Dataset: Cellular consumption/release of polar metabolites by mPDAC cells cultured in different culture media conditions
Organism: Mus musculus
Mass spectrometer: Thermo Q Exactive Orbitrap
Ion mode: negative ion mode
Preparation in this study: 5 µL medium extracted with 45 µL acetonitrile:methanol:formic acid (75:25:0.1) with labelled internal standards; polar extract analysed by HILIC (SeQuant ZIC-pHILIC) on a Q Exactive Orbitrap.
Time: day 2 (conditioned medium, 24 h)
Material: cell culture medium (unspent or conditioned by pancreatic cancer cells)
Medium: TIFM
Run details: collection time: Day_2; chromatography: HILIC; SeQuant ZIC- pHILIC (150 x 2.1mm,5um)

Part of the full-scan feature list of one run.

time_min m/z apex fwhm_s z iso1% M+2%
9.63 304.030 2.8e4 11 - - -
9.63 74.994 2.8e4 26 - - -
9.63 462.101 2.5e4 13 - - -
9.63 567.237 2.3e4 12 - - -
9.63 284.270 2.2e4 11 - - -
9.63 135.896 2.2e4 6 - - -
9.65 283.116 2.7e5 17 - - -
9.65 316.148 2.2e5 14 - - -
9.65 215.045 1.3e5 12 - - -
9.65 268.106 1.3e5 8 - - -
9.65 463.097 7.3e4 14 - - -
9.65 545.256 6.3e4 15 - - -
9.65 215.048 6.1e4 14 - - -
9.65 204.058 5.6e4 13 - - -
9.65 184.075 5.3e4 14 - - -
9.65 374.132 5.2e4 18 - - -
9.65 125.025 4.9e4 19 - - -
9.65 211.074 4.8e4 21 - - -
9.65 221.066 4.0e4 7 - - -
9.65 469.117 3.9e4 18 - - -
9.65 295.009 3.8e4 13 - - -
9.65 160.028 3.7e4 9 - - -
9.65 369.113 3.7e4 21 - - -
9.65 165.042 3.4e4 18 - - -
9.65 340.997 3.4e4 14 - - -
9.65 341.152 3.3e4 18 - - -
9.65 137.988 2.9e4 9 - - -
9.65 224.228 2.7e4 5 - - -
9.65 586.769 2.4e4 11 - - -
9.65 397.096 2.3e4 6 - - -
9.67 248.074 2.6e5 17 - - -
9.67 149.047 1.4e5 26 - - -
9.67 116.929 8.4e4 20 - - -
9.67 289.052 7.5e4 15 - - -
9.67 222.064 5.7e4 11 - - -
9.67 367.030 5.0e4 13 - - -
9.67 116.036 4.5e4 11 - - -
9.67 436.168 3.9e4 6 - - -
9.67 212.067 3.7e4 14 - - -
9.67 201.040 3.0e4 9 - - -
9.67 225.056 2.7e4 11 - - -
9.69 131.036 2.1e5 22 - - -
9.69 123.049 2.0e5 21 - - -
9.69 194.047 1.7e5 12 - - -
9.69 149.056 1.3e5 20 - - -
9.69 141.992 1.1e5 14 - - -
9.69 87.010 9.2e4 29 - - -
9.69 85.030 8.6e4 28 - - -
9.69 194.908 8.2e4 14 - - -
9.69 553.192 6.8e4 9 - - -
9.69 96.974 6.0e4 15 - - -
9.69 371.163 4.6e4 7 - - -
9.69 332.110 4.6e4 9 - - -
9.69 264.074 3.3e4 13 - - -
9.69 865.189 3.0e4 12 - - -
9.69 546.176 2.8e4 5 - - -
9.69 274.126 2.8e4 12 - - -
9.69 87.046 2.6e4 26 - - -
9.69 278.984 2.6e4 11 - - -
9.69 290.140 2.3e4 6 - - -
9.69 258.923 2.1e4 13 - - -
9.71 105.039 2.1e5 21 - - -
9.71 361.010 1.9e5 15 1 17 -
9.71 209.936 9.0e4 9 - - -
9.71 260.982 8.5e4 9 - - -
9.71 141.018 6.8e4 9 - - -
9.71 547.172 5.6e4 14 - - -
9.71 239.025 5.3e4 9 - - -
9.71 417.191 4.6e4 21 - - -
9.71 360.014 4.4e4 19 - - -
9.71 174.956 3.5e4 18 - - -
9.71 401.119 3.2e4 8 - - -
9.71 138.021 2.3e4 12 - - -
9.71 224.067 2.0e4 7 - - -
9.73 74.024 1.0e5 12 - - -
9.73 293.013 1.0e5 11 - - -
9.73 258.984 7.9e4 14 - - -
9.73 96.967 7.5e4 9 - - -
9.73 173.959 6.5e4 15 - - -
9.73 286.914 6.1e4 9 - - -
9.73 154.949 5.5e4 13 - - -
9.73 324.047 4.7e4 7 - - -
9.73 299.033 3.7e4 8 - - -
9.73 94.973 3.1e4 12 - - -
9.73 122.026 3.1e4 57 - - -
9.73 187.063 3.0e4 31 - - -
9.73 294.098 2.8e4 7 - - -
9.73 115.970 2.3e4 7 - - -
9.73 261.009 2.2e4 8 - - -
9.73 225.063 2.0e4 11 - - -
9.75 205.054 1.3e5 34 - - -
9.75 356.092 1.1e5 12 - - -
9.75 94.978 1.1e5 13 - - -
9.75 319.030 9.5e4 9 - - -
9.75 277.061 7.2e4 6 - - -
9.75 173.047 6.8e4 13 - - -
9.75 166.064 3.8e4 13 - - -
9.75 120.039 3.7e4 17 - - -
9.75 211.933 3.0e4 11 - - -
9.75 283.083 2.9e4 7 - - -
9.75 146.047 2.0e4 7 - - -
9.77 124.003 1.5e5 7 - - -
9.77 336.165 1.1e5 9 - - -
9.77 288.078 8.8e4 8 - - -
9.77 135.046 3.6e4 27 - - -
9.78 79.958 2.1e5 6 - - -
9.78 292.061 9.4e4 8 - - -
9.78 96.986 8.6e4 27 - - -
9.78 217.040 5.4e4 8 - - -
9.78 382.051 5.4e4 8 - - -
9.78 281.029 2.8e4 7 - - -
9.80 145.057 1.2e5 9 - - -
9.80 313.097 7.6e4 12 - - -
9.80 439.058 4.4e4 6 - - -
9.80 128.010 4.2e4 21 - - -
9.80 279.079 4.1e4 11 - - -
9.80 178.074 3.9e4 20 - - -
9.80 309.090 3.6e4 9 - - -
9.80 109.042 2.5e4 31 - - -
9.80 98.808 2.4e4 19 - - -
9.80 436.949 2.3e4 11 - - -
9.82 146.060 9.2e4 14 - - -
9.82 521.037 7.8e4 8 - - -
9.82 115.004 6.2e4 8 - - -
9.82 124.017 5.9e4 20 - - -
9.82 296.150 5.9e4 5 - - -
9.82 172.062 3.6e4 9 - - -
9.82 181.040 3.5e4 7 - - -
9.82 334.987 3.3e4 8 - - -
9.82 505.109 2.8e4 7 - - -
9.82 159.414 2.6e4 7 - - -
9.82 586.756 2.6e4 21 - - -
9.82 168.701 2.5e4 7 - - -
9.82 166.995 2.5e4 6 - - -
9.82 324.153 2.4e4 8 - - -
9.82 408.048 2.4e4 6 - - -
9.84 683.181 1.5e5 14 - - -
9.84 396.022 4.2e4 22 - - -
9.84 130.088 4.1e4 29 - - -
9.84 273.002 3.8e4 9 - - -
9.84 107.226 3.6e4 9 - - -
9.84 291.133 3.5e4 9 - - -
9.84 771.071 3.4e4 15 - - -
9.84 195.053 3.3e4 14 - - -
9.84 261.030 2.8e4 7 - - -
9.84 464.159 2.6e4 11 - - -
9.84 486.026 2.6e4 6 - - -
9.84 395.753 2.3e4 11 - - -
9.86 124.020 1.7e5 12 - - -
9.86 167.045 8.2e4 12 - - -
9.86 524.040 5.7e4 19 - - -
9.86 129.057 5.2e4 14 - - -
9.86 152.084 4.7e4 12 - - -
9.86 278.099 4.0e4 9 - - -
9.86 286.062 3.6e4 8 - - -
9.86 104.004 3.6e4 17 - - -
9.86 553.738 3.2e4 5 - - -
9.86 143.073 3.0e4 29 - - -
9.86 115.974 2.5e4 21 - - -
9.86 137.987 2.5e4 12 - - -
9.86 506.356 2.2e4 17 - - -
9.86 85.177 2.2e4 8 - - -
9.88 149.076 1.8e5 12 - - -
9.88 108.013 1.4e5 13 - - -
9.88 132.069 1.1e5 15 - - -
9.88 124.016 1.0e5 16 - - -
9.88 124.000 9.8e4 18 - - -
9.88 201.073 4.7e4 9 - - -
9.88 151.077 4.3e4 11 - - -
9.88 523.376 4.1e4 48 - - -
9.88 192.245 2.9e4 33 - - -
9.88 229.046 2.8e4 8 - - -
9.88 136.086 2.6e4 9 - - -
9.88 85.209 2.6e4 7 - - -
9.90 124.014 2.2e5 16 - - -
9.90 275.095 1.7e5 13 - - -
9.90 123.994 1.2e5 7 - - -
9.90 115.004 9.1e4 8 - - -
9.90 273.082 7.7e4 12 - - -
9.90 192.020 7.4e4 13 - - -
9.90 646.054 6.2e4 7 - - -
9.90 749.089 6.2e4 14 - - -
9.90 119.018 5.6e4 11 - - -
9.90 118.994 5.5e4 6 - - -
9.90 553.756 4.9e4 8 - - -
9.90 662.397 4.9e4 18 - - -
9.90 899.090 4.7e4 13 - - -
9.90 774.074 4.0e4 16 - - -
9.90 469.734 3.0e4 31 - - -
9.90 77.970 2.9e4 26 - - -
9.90 205.873 2.9e4 11 - - -
9.90 149.317 2.6e4 39 - - -
9.90 98.819 2.4e4 25 - - -
9.90 88.771 2.3e4 19 - - -
9.90 320.558 2.2e4 18 - - -
9.90 130.846 2.2e4 15 - - -
9.90 81.197 2.1e4 9 - - -
9.90 102.876 2.0e4 19 - - -
9.92 502.059 1.6e5 14 - - -
9.92 874.105 5.0e4 8 - - -
